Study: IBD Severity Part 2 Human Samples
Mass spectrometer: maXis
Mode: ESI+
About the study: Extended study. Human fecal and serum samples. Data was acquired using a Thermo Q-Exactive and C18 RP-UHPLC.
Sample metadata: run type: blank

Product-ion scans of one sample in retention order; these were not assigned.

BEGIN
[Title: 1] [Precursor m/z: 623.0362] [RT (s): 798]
Mass	Rel. Int.
331.954	5
351.961	5
393.973	11
413.976	9
415.974	6
455.988	10
475.994	12
477.989	24
540.006	68
541.011	7
558.017	21
623.032	100
END

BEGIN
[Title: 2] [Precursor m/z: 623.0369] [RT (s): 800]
Mass	Rel. Int.
125.991	4
291.943	4
331.955	5
351.960	5
353.955	5
393.971	13
413.977	8
415.975	9
455.987	11
456.995	4
457.982	6
475.995	15
477.991	31
478.993	4
540.005	80
541.007	9
558.016	25
623.033	100
END

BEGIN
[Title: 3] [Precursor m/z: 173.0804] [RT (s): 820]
Mass	Rel. Int.
55.935	7
60.987	6
71.929	10
74.934	15
80.995	9
84.962	5
88.906	9
89.940	8
90.904	100
92.902	25
99.002	7
108.913	9
110.912	12
122.020	7
130.964	6
END

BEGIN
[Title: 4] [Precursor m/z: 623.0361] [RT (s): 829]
Mass	Rel. Int.
289.948	4
331.955	7
351.963	4
353.958	4
393.971	14
395.969	4
413.974	8
415.974	9
455.988	16
457.983	4
475.995	14
477.989	30
540.006	77
541.009	9
558.017	27
623.032	100
END
